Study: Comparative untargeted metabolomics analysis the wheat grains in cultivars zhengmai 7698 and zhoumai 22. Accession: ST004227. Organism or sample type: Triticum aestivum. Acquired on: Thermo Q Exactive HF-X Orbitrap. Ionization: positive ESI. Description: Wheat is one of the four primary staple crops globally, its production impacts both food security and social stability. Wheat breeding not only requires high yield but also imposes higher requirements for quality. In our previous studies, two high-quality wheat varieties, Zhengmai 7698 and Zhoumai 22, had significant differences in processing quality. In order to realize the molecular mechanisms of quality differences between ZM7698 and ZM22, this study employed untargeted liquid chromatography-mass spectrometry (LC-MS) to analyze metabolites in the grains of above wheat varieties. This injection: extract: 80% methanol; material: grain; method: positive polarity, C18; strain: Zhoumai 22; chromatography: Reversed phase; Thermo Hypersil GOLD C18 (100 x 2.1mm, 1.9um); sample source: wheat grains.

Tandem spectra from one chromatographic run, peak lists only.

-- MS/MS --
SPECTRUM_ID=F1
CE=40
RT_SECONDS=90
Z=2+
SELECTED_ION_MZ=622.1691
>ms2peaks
711.1301 6
355.6636 3
325.1120 26
300.9601 27
289.0912 4
246.1587 3
199.3114 3
175.6647 3
163.0602 45
153.4438 3
145.0495 43
136.9197 3
127.0391 36
118.0865 100
99.0441 3
97.0287 12
91.0391 8
87.1493 3

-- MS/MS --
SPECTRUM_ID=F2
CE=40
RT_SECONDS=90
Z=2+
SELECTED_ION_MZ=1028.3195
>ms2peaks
2023.9276 11
679.8957 10
524.1467 14
471.1318 10
300.9585 43
213.6294 55
213.6031 100

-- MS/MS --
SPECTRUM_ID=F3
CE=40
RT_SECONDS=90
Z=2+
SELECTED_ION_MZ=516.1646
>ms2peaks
435.1340 32
434.6208 17
365.0919 16
354.6095 28
354.1080 84
345.1032 45
305.0723 37
264.5777 18
264.0766 85
245.0509 100
185.0293 23
183.0505 28
174.0452 21
155.0190 32
145.0495 39
127.0391 59
97.0288 33
85.0290 72

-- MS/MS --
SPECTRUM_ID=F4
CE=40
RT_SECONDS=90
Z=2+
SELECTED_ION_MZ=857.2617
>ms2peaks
821.1322 21
710.8999 38
677.6127 19
605.1830 21
353.5921 29
353.0918 93
300.9747 100
261.0262 21
191.0376 42
175.7400 21
154.7900 18
142.2993 18
124.8198 20

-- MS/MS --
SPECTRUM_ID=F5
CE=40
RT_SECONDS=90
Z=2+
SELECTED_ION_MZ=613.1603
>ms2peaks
613.1562 63
484.1161 54
443.1223 37
362.0960 42
355.0734 82
277.0012 29
272.0652 50
231.0429 100
216.3597 54
216.3326 33
191.0394 30
185.0387 35
177.0334 54
145.0497 28
131.0450 23
130.0500 32
127.0391 30
85.0290 40

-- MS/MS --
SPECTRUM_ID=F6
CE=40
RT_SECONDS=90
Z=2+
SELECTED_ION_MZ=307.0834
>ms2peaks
291.0641 5
290.0813 2
245.0592 6
233.0590 29
215.0486 4
187.0535 3
179.0483 100
170.0270 6
162.0218 58
144.0114 17
142.0321 14
130.0499 22
116.0166 25
86.9904 3
84.0449 42
76.0220 92
58.9957 8

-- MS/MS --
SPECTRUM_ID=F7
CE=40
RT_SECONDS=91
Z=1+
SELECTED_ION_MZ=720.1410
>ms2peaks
438.0456 28
425.2748 24
396.0349 75
300.9527 64
275.9922 49
214.7733 100
186.9693 33
186.1058 24
173.9622 30
52.9451 20

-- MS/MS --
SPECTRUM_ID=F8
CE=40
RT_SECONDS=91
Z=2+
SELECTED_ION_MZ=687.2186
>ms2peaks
354.1056 17
353.5928 17
353.0917 25
300.9840 25
300.9408 17
183.0851 53
182.0812 100
166.0579 26
165.0545 52
163.0602 23
147.0443 16
145.0497 25
137.0787 32
136.0756 51
127.0391 26
123.0440 25
119.0495 16
97.0288 15

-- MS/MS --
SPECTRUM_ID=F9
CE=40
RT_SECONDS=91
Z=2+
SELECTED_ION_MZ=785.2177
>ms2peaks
561.0948 8
476.9653 7
452.1124 9
443.1246 17
339.0210 16
300.9762 16
300.9424 13
279.0010 17
214.4312 100
214.4095 10
184.0735 99
164.5552 6
163.0601 19
154.0517 7
145.0494 27
127.0388 27
124.9999 11

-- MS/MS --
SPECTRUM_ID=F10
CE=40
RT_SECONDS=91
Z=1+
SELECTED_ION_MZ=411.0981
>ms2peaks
411.0958 13
365.0919 17
305.0720 12
275.0609 14
249.0456 12
246.0535 12
245.0507 100
227.0393 11
214.8979 18
197.0291 11
185.0298 27
173.0298 11
167.0190 18
161.0295 12
155.0189 18
147.0132 10
143.0190 26
101.0089 11

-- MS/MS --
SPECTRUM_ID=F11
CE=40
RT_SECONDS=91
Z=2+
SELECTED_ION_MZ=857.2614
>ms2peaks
525.2762 6
353.0913 33
300.9873 8
300.9526 19
272.0671 13
214.0459 100
197.7600 5
191.0395 14
182.0334 7
169.2364 5
151.5698 6

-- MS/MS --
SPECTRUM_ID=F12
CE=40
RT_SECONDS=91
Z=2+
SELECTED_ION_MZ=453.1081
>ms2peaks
401.0395 27
400.0420 15
399.0442 14
341.0169 22
311.0066 16
282.0499 54
281.5525 32
281.0494 16
280.9964 55
280.0009 22
279.0007 34
238.9861 20
190.9643 17
145.0495 57
127.0391 78
97.0288 35
85.0289 100
69.0341 32

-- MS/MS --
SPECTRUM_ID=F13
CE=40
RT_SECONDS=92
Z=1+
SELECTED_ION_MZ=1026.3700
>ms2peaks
465.7667 22
300.9709 100
285.1243 23
109.0786 21

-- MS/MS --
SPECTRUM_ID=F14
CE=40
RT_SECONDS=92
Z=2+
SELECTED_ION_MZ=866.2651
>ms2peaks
709.3912 29
709.2778 20
705.1855 28
646.7543 17
536.8831 21
476.0727 19
374.6428 18
300.9522 100
122.5644 19

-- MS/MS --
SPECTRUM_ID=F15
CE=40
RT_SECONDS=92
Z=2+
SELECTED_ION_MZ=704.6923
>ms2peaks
1169.9740 12
709.5571 23
543.1313 100
381.0789 68
371.5823 13
363.0675 65
300.9733 69
279.0000 16
170.9958 13
145.0488 11
127.0388 15

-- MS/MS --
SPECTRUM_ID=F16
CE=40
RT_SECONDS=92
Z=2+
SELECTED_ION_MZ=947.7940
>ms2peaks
874.4473 15
709.5677 25
709.4535 20
415.0485 14
329.1748 14
304.4861 13
300.9684 100
248.7423 13
165.5350 15

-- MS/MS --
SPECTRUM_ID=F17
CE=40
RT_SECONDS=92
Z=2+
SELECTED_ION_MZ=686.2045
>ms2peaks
434.1178 6
353.0920 16
325.1117 8
300.9492 5
272.0661 5
214.1275 9
214.1012 15
191.0387 7
182.0814 100
165.0547 53
163.0603 19
147.0440 12
145.0496 19
136.0757 63
127.0392 14
123.0442 20
119.0494 14
97.0287 7

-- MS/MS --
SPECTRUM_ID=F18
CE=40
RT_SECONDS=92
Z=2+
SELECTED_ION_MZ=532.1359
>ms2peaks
397.0429 47
337.0215 37
307.0111 20
280.0519 21
279.0007 24
277.0007 93
276.0038 23
234.9903 25
216.9796 19
198.9688 31
186.9689 40
174.9690 25
163.0601 25
145.0496 63
127.0391 83
97.0288 35
91.0394 17
85.0289 100

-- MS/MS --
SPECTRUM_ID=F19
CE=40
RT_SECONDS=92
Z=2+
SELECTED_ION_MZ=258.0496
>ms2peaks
232.9968 2
184.0734 12
177.0231 3
124.9999 20
104.1071 100
97.0287 3
86.0969 11
85.0289 3
60.0815 4

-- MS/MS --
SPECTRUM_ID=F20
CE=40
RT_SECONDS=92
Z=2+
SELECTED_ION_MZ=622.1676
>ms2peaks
709.0386 8
397.0415 4
370.0824 4
337.0227 4
325.1124 27
300.9655 20
289.0906 6
280.0509 4
277.0015 6
259.0798 3
186.9691 4
163.0602 47
145.0498 47
127.0391 42
118.0865 100
109.0287 5
97.0288 18
91.0393 7

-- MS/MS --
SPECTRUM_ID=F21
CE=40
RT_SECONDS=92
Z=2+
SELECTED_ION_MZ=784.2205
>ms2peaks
1058.2268 6
954.6152 6
397.0415 9
352.1935 7
337.0222 6
325.1121 8
300.9827 8
300.9500 8
276.9995 8
266.4165 6
216.7567 47
185.0764 10
184.0736 100
163.0607 11
145.0495 15
134.9789 6
127.0390 18
124.9996 21

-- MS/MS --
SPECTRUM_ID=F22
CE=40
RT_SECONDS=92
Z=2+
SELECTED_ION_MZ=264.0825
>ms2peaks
245.0509 18
185.0298 7
183.0504 14
174.0452 11
173.0297 5
155.0190 8
147.0968 7
146.0923 8
144.0478 28
127.0392 8
122.0714 100
119.0901 23
118.0865 29
97.0290 8
85.0290 13
81.0453 6
73.0291 5
57.0343 6

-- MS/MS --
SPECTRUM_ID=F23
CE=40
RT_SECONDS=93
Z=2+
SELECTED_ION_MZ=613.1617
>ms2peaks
613.1613 84
484.1133 44
443.1230 100
362.0971 33
355.0739 76
300.9919 35
300.9431 57
277.0004 43
272.0654 76
231.0445 70
221.5270 55
221.5061 51
191.0392 71
177.0331 40
145.0497 83
127.0390 75
97.0288 45
85.0290 84

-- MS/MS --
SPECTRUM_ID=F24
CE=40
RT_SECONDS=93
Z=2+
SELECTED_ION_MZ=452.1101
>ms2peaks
399.0424 34
339.0221 31
309.0117 18
281.5527 17
281.0511 59
280.0030 13
279.0009 78
277.0006 15
236.9904 29
218.9799 20
214.0722 19
188.9692 20
176.9691 21
145.0495 63
127.0390 87
97.0288 32
85.0289 100
69.0341 30

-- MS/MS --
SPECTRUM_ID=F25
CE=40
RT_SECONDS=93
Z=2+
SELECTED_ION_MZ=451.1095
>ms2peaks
397.0431 35
337.0221 30
307.0113 17
281.0517 23
280.0520 32
279.5533 23
279.0009 26
277.0006 70
234.9898 19
216.9798 15
198.9689 21
186.9689 32
174.9689 22
145.0495 69
127.0390 84
97.0288 31
85.0289 100
69.0341 33

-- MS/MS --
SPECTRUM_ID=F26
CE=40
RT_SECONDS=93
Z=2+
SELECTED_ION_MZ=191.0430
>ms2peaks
177.9565 42
176.9971 33
174.0763 69
170.9966 25
158.9984 25
148.0756 100
146.0230 31
145.9665 27
130.9791 35
130.0499 26
128.0708 53
119.0178 31
110.9757 27
110.0127 29
98.9758 47
85.0289 24
84.0449 70
62.0607 96

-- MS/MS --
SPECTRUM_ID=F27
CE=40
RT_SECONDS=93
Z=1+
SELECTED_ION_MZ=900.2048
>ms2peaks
429.1187 22
396.0310 30
374.0065 29
300.9668 37
280.1256 29
275.9916 50
218.7714 100
218.7456 48
112.9448 20
106.0845 22

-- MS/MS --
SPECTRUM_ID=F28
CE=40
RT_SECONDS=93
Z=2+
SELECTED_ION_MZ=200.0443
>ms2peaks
191.0390 36
189.0074 45
182.1173 39
170.9964 66
164.1072 84
161.0281 40
158.9964 32
156.0736 36
152.0231 33
146.0229 39
141.0501 100
128.9859 36
110.9756 55
98.9757 80
97.0289 39
85.0290 57
73.0290 38
55.9351 34

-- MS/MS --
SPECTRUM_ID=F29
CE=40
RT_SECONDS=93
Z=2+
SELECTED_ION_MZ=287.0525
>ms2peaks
291.0030 33
287.0524 39
206.0260 100
200.0449 21
197.0209 50
186.0760 36
174.0181 29
145.0496 23
128.0229 21
127.0394 43
124.9912 23
119.0176 34
98.9756 33
97.0290 39
85.0289 79
81.0341 24
69.0342 35
57.0342 22

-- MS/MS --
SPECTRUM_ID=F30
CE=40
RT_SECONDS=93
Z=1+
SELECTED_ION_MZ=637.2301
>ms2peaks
498.3310 17
300.9581 30
145.0124 18
133.0607 100
97.0360 16

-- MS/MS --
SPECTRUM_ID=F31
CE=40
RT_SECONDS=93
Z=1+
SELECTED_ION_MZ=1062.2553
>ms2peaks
934.1546 43
483.2326 37
300.9586 100
167.9459 34
84.0175 33
79.9494 33

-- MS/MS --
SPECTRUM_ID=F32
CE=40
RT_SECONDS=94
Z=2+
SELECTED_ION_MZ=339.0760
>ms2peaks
309.0119 8
300.9492 8
279.0014 26
272.5664 15
272.0652 100
263.0593 11
261.0276 8
218.9796 7
213.5240 36
191.0388 21
188.9697 17
182.0341 15
176.9696 16
146.0230 8
97.0286 7
85.0288 9
73.0288 7
57.0342 7

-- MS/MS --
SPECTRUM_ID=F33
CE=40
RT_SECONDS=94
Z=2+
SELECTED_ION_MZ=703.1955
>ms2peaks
661.4308 11
536.4401 12
479.6805 11
300.9796 13
300.9483 20
228.9990 11
228.0368 11
216.1553 100
161.3599 11
154.4813 13

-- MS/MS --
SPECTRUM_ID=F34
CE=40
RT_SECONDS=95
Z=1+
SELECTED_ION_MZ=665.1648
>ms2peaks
665.1678 100
385.0334 3
378.7907 3
300.9795 6
260.7695 3
214.8076 44
167.1540 4

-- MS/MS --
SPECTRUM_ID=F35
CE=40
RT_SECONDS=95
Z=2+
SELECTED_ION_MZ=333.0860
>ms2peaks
333.0829 100
315.1259 7
263.0593 9
252.0564 18
242.0550 18
236.0442 27
219.0178 11
215.4142 9
182.0334 11
158.9964 8
153.0742 11
152.0705 9
136.0617 12
123.0552 8
109.0286 7
98.9758 12
97.0287 11
85.0289 12

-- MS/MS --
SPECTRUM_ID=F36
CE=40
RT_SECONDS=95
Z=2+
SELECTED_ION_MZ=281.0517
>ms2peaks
279.0014 81
238.9859 32
236.9906 41
218.9784 18
200.0453 43
200.0258 22
191.0401 39
188.9690 16
176.9695 19
174.9697 16
158.9967 15
145.0497 35
127.0391 73
97.0288 38
85.0289 100
73.0291 19
69.0342 42
57.0341 16

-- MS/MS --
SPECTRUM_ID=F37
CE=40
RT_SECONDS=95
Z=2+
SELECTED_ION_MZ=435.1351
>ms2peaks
354.1088 15
305.0729 13
273.0826 23
264.5780 31
264.0766 100
255.0728 11
245.0507 46
215.5811 11
185.0299 15
183.0503 19
174.0450 15
155.0189 17
145.0495 20
143.0189 10
127.0390 32
97.0288 20
85.0290 38
69.0341 16

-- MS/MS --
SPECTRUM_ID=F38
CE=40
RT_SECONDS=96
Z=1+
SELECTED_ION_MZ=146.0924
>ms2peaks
128.6931 47
119.0496 100
102.4714 45
62.6905 49
62.3602 71

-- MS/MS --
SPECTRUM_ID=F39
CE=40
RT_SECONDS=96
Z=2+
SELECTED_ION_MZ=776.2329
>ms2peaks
524.6489 20
524.1503 44
443.1257 37
344.9957 16
300.9783 38
272.0657 22
228.2568 13
215.4535 51
215.4279 100
209.8495 12
192.8849 14
184.0749 22
150.0579 16
127.0388 16
117.2908 12

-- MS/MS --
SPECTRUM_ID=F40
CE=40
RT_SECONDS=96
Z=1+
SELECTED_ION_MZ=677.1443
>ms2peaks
543.1226 54
423.0813 71
381.0713 48
363.0600 26
321.0473 47
300.9576 26
279.0376 48
261.0284 100
219.0187 46
201.0073 76
191.0398 35
189.0076 30
182.9970 46
170.9967 87
158.9966 65
127.0386 25
110.9757 40
98.9757 60

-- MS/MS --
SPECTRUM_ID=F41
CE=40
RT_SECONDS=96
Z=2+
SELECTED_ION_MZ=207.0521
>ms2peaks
189.0547 44
189.0073 24
179.0703 22
175.0390 37
170.9964 38
164.0706 33
161.0597 43
161.0281 24
158.9961 19
147.0440 100
146.0599 23
119.0495 36
116.9636 22
110.9756 29
98.9757 46
97.0289 20
85.0289 32
73.0291 20

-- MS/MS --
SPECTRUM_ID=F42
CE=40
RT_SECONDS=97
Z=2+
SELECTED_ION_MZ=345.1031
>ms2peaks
305.0711 33
264.5771 37
264.0762 100
255.0714 50
245.0508 85
229.1537 46
220.1279 32
184.0604 35
183.0502 48
174.0456 27
173.0300 24
166.0499 30
155.0188 39
145.0494 34
127.0392 59
97.0288 47
85.0290 74
69.0341 42

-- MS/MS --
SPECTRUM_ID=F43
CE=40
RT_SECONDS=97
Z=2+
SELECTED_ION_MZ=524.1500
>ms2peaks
524.1495 37
443.6247 26
443.1228 100
434.1173 24
362.0966 39
353.0914 61
272.0651 78
263.0602 19
261.0283 22
200.0441 20
191.0388 65
182.0812 40
182.0335 56
170.9962 15
165.0545 19
136.0757 20
127.0391 19
85.0289 21

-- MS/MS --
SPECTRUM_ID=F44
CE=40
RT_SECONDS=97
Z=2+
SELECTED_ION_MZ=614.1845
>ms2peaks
575.7625 22
443.6266 33
443.1222 80
375.5488 19
362.0964 53
300.9663 52
279.0003 23
272.0654 86
216.4074 100
216.3819 70
208.5298 20
191.0394 22
182.0328 32
163.0613 26
146.0221 22
145.0499 31
127.0391 45
85.0288 51

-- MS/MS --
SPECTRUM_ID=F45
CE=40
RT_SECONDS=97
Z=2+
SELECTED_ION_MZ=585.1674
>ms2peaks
585.1693 43
527.1550 14
504.6430 16
504.1428 40
333.5850 24
333.0835 100
279.0392 8
263.0605 11
261.0287 10
252.0570 24
242.0542 26
236.0440 26
219.0178 14
213.3177 14
213.2788 29
191.0395 12
182.0335 14
97.0287 8

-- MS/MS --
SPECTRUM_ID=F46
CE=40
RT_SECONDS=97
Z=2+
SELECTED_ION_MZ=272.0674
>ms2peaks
272.0649 86
263.0600 26
261.0283 19
219.0177 20
201.0073 17
200.0444 29
191.5406 12
191.0389 100
182.9966 13
182.0336 62
170.9964 20
158.9965 19
119.0179 14
98.9757 21
97.0288 15
85.0290 16
73.0290 16
57.0343 20

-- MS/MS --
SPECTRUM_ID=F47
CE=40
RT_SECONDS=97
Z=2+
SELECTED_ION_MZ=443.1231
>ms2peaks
443.1234 11
362.5983 8
362.0967 29
281.0707 11
272.5670 18
272.0652 100
263.0596 7
261.0283 10
219.0179 9
201.0071 8
200.0444 10
191.0389 37
182.0336 28
170.9965 9
158.9965 8
146.0231 7
127.0390 7
85.0289 10

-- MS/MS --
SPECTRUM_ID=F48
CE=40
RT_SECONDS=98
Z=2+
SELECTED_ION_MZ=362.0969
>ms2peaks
362.0970 15
281.5727 21
281.0708 100
279.0388 10
272.0653 46
261.0280 20
219.0178 16
201.0072 12
200.0442 32
191.0389 42
182.0336 22
170.9965 14
158.9965 21
145.0496 13
127.0390 27
97.0288 16
85.0289 39
69.0341 14

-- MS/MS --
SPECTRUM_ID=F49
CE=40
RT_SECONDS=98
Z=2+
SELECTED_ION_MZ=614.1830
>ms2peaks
459.1246 9
443.1227 28
362.0972 24
300.9628 28
272.0656 35
269.1068 9
260.4948 8
215.0247 100
200.0443 9
192.2907 8
191.0382 11
182.0342 10
161.8145 8
145.0500 18
127.0389 14
122.3378 9
113.3469 8
85.0285 20

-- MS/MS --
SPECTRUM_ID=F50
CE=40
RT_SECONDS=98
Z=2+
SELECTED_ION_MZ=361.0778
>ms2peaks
281.0708 100
277.0007 14
272.0656 43
261.0281 16
219.0178 11
213.5375 22
200.0442 34
191.0388 41
186.9693 11
182.0335 15
170.9965 11
158.9967 14
145.0495 31
127.0391 38
97.0289 22
85.0289 58
69.0342 20
57.0342 10

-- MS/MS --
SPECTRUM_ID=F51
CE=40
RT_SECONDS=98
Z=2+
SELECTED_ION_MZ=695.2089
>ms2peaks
1071.7947 18
886.8793 14
846.6141 16
635.5975 17
616.1078 14
581.6931 16
415.6653 15
300.9709 37
238.1670 14
217.1632 100
198.1511 15
116.1758 14

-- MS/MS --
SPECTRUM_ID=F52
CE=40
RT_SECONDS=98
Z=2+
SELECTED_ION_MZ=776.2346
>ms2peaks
726.2877 22
626.1464 22
300.9709 38
219.9228 100
219.9044 23
184.0732 38
120.5014 18
111.7543 16
107.3008 23

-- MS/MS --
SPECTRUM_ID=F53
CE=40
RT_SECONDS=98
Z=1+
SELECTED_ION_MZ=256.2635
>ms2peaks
256.2634 38
216.9292 2
155.0813 9
140.0681 15
133.0497 4
125.0432 4
124.0394 100
115.0392 2
114.0551 3
102.0916 2
97.0288 5
88.0762 4
85.0291 4
73.0291 3
69.0342 3
57.0706 2
57.0342 4
55.0187 3

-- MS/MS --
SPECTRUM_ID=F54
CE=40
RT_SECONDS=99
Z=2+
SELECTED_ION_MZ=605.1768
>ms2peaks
354.0946 4
353.5939 34
353.1386 7
353.0913 100
300.9687 6
272.0653 21
261.0293 7
219.0172 7
217.9852 23
200.0445 8
191.0388 23
182.9975 5
182.0329 18
170.9964 5
158.9964 5
127.0382 7
97.0288 6
85.0291 8

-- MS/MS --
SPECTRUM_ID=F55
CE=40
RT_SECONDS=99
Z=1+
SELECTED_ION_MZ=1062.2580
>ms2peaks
428.7793 10
403.3227 10
396.0374 9
395.3559 9
300.9818 14
300.9469 17
214.9286 100
200.0748 9
153.0084 8
110.9915 8

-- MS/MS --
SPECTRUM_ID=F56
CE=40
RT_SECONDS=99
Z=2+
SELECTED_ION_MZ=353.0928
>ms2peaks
353.0915 100
272.5671 17
272.0653 89
263.0602 28
261.0285 11
232.9978 12
219.0177 13
201.0073 12
200.0445 11
191.0390 37
182.0337 35
170.9967 15
158.9966 12
98.9756 10
97.0288 12
85.0290 17
73.0290 13
57.0343 10

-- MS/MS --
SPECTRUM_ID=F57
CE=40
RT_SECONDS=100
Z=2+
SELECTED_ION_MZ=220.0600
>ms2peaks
215.8201 24
205.9506 85
191.9716 100
187.9404 56
177.9563 25
173.9610 21
161.9608 37
143.9503 28
131.9505 23
116.9637 24
107.9506 23
90.9481 32
89.9403 22
85.0288 21
72.9378 41
71.9300 21
58.0658 24
55.9351 49

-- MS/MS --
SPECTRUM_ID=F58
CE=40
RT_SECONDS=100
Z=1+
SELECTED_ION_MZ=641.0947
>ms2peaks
641.0920 80
479.0395 86
359.0037 25
334.9948 16
316.9862 51
300.9711 20
298.9760 22
261.0275 31
219.0180 23
217.1669 100
201.0083 27
189.0078 19
182.9979 20
170.9973 40
158.9968 22
128.9857 19
110.9759 29
98.9758 26

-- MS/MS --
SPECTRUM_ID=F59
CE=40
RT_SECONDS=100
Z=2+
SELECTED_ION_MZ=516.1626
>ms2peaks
434.6213 36
354.1068 96
345.1022 47
305.0721 46
264.0762 82
261.0274 31
245.0500 100
213.6362 37
213.5970 82
201.0078 29
185.0301 30
183.0510 37
174.0451 26
155.0196 33
145.0494 40
127.0392 81
97.0290 42
85.0289 88

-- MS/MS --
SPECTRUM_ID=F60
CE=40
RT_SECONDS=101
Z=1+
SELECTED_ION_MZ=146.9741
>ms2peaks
119.0493 100
91.0543 27
75.9544 17
68.9977 17

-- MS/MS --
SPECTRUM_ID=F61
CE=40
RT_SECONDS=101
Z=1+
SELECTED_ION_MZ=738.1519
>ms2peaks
429.3950 12
300.9742 20
216.2044 100
166.7990 10
133.0848 10
103.0125 12
99.1242 10
69.8878 10

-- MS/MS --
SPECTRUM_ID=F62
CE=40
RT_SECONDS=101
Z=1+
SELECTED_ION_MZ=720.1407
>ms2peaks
651.2294 21
340.0408 21
326.9510 24
300.9559 100
229.8980 20
156.8415 19
138.1669 20

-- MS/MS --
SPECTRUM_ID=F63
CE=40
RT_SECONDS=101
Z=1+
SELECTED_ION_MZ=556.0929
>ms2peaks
459.6815 14
421.7025 13
401.8788 15
394.0389 38
367.2787 15
327.3713 12
300.9522 39
295.3177 11
275.0057 20
273.9968 100
231.9873 19
213.9760 16
201.9773 17
171.9659 24
167.9715 15
156.9797 14
129.9544 14
87.8702 12

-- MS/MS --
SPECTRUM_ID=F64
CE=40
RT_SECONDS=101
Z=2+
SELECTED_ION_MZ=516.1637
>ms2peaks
435.1273 44
434.6172 38
354.1072 64
345.1026 40
305.0721 40
300.9666 21
264.5772 26
264.0769 81
246.0532 20
245.0504 100
219.0175 20
217.3653 71
183.0510 26
174.0454 26
145.0493 45
127.0391 61
97.0287 35
85.0288 82

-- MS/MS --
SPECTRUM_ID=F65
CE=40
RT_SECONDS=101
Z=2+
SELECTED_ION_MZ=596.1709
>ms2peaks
596.1714 50
515.6456 17
515.1452 60
434.6209 12
434.1154 38
353.0909 15
300.9839 10
300.9441 10
291.0370 16
272.0663 30
263.0602 17
219.0180 10
213.5193 100
191.0395 21
182.0341 15
170.9964 12
127.0387 25
85.0287 21

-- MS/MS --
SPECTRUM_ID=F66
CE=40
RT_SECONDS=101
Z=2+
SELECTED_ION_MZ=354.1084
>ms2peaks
273.0714 19
272.5669 100
272.0642 33
263.5608 18
263.0601 16
245.0515 27
217.7740 33
191.5409 15
191.0391 24
182.5357 26
182.0336 26
145.0492 20
127.0392 26
97.0285 24
85.0288 48
73.0289 23
69.0340 18
57.0341 19

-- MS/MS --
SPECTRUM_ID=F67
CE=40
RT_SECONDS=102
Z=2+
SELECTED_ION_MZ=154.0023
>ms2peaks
135.9454 65
123.0442 65
117.0023 31
108.9591 49
107.9507 28
106.9439 43
105.0024 87
102.9481 52
95.9971 23
95.0497 65
91.0051 23
90.9482 100
89.9404 34
81.9999 39
72.9378 59
71.9300 40
56.9656 23
55.9352 62

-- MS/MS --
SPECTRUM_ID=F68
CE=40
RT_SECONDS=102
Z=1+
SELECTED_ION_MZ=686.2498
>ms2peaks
478.6895 37
300.9602 66
286.7860 34
182.0827 100
165.0550 52
136.0755 76
135.8316 37
123.0446 41
121.1091 38
52.0319 32

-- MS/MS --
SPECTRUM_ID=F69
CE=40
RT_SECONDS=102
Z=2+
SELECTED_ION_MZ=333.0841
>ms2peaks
333.0829 100
315.1280 7
263.0588 8
254.0532 7
252.0576 12
242.0544 16
236.0445 19
219.0177 9
214.1219 39
182.0339 11
158.9967 7
153.0739 9
136.0622 16
123.0551 12
109.0286 10
98.9756 9
97.0287 12
85.0288 8

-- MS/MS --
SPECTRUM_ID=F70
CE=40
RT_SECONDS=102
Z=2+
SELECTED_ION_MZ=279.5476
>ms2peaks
277.0007 92
276.0042 22
262.1281 77
244.1187 24
236.9906 49
234.9911 40
216.9798 22
216.1232 33
198.9690 34
186.9683 20
160.9744 20
149.0234 49
145.0497 39
132.9585 24
127.0391 84
97.0288 45
85.0289 100
69.0342 47

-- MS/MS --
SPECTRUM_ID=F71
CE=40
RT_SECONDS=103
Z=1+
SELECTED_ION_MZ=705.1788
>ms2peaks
705.1873 33
300.9720 26
214.9465 100
210.9574 9
201.0084 12

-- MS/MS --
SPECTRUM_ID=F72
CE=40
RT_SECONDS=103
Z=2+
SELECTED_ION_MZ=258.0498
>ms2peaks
232.9972 13
208.9966 5
200.0446 11
191.0389 12
190.9867 8
184.0735 14
182.0338 6
177.0233 14
145.0494 5
129.1025 6
127.0392 8
124.9999 20
119.0183 6
104.1073 100
97.0288 10
86.0970 12
85.0289 17
69.0341 6

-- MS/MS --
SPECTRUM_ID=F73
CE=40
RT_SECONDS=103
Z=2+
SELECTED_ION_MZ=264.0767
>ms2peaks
264.0767 9
245.0505 32
185.0297 9
183.0502 21
174.0449 20
167.0188 8
155.0187 13
145.0495 8
144.0477 29
127.0392 17
122.0713 100
119.0899 18
118.0864 26
97.0287 12
85.0289 20
73.0290 8
69.0340 8
57.0342 8

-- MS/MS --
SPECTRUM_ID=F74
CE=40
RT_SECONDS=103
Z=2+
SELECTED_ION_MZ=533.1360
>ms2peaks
399.0430 30
362.0981 13
339.0213 14
309.0115 16
300.9696 16
291.0018 8
279.0011 100
277.0005 13
236.9906 30
218.9800 16
200.9696 11
188.9696 14
176.9697 10
163.0606 10
145.0496 22
127.0390 26
97.0287 11
85.0290 28
